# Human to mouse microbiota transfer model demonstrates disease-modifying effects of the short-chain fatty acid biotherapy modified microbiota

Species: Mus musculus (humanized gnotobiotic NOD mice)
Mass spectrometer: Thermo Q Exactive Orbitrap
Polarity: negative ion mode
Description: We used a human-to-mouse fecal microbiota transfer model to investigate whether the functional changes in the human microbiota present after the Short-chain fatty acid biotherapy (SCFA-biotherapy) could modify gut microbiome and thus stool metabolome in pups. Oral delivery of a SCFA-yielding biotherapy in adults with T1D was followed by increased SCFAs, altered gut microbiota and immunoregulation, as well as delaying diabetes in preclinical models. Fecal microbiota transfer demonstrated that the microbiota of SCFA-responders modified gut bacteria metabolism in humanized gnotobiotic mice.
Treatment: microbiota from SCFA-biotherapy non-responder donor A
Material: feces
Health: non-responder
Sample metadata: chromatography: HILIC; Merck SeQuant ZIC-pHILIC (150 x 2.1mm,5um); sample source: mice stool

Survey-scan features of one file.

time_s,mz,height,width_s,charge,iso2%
603,204.981,3.1e5,11,-,-
603,531.101,2.6e5,7,-,-
604,331.102,8.5e5,25,-,-
604,513.091,5.0e5,13,-,-
604,162.056,3.0e5,21,-,-
604,327.119,3.0e5,19,-,-
604,397.131,2.8e5,23,-,-
604,322.092,2.7e5,13,-,-
604,291.072,2.7e5,15,-,-
605,429.102,4.0e5,43,-,-
605,207.023,3.9e5,14,-,-
605,347.124,3.6e5,15,-,-
605,365.150,2.8e5,5,-,-
605,315.120,2.7e5,15,-,-
605,257.102,2.5e5,13,-,-
606,197.082,3.2e5,40,-,-
606,415.123,3.0e5,14,-,-
607,244.082,1.6e6,83,-,-
607,258.098,1.1e6,24,-,-
607,329.135,3.4e5,77,-,-
608,285.109,1.5e6,64,-,-
608,276.073,3.9e5,27,-,-
608,244.118,3.3e5,56,-,-
609,149.072,7.4e5,17,-,-
609,257.114,3.8e5,24,-,-
609,237.040,3.1e5,27,-,-
610,292.140,1.5e6,85,-,-
610,267.018,1.3e6,30,-,-
610,141.019,9.3e5,17,-,-
610,157.013,8.7e5,14,-,-
610,87.009,4.5e5,7,-,-
610,261.087,2.8e5,23,-,-
610,392.120,2.6e5,14,-,-
611,116.035,4.2e5,49,-,-
611,349.094,2.8e5,25,-,-
611,87.045,2.6e5,27,-,-
612,112.051,4.8e5,13,-,-
612,273.038,2.7e5,23,-,-
612,356.098,2.5e5,8,-,-
612,399.178,4.9e5,20,-,-
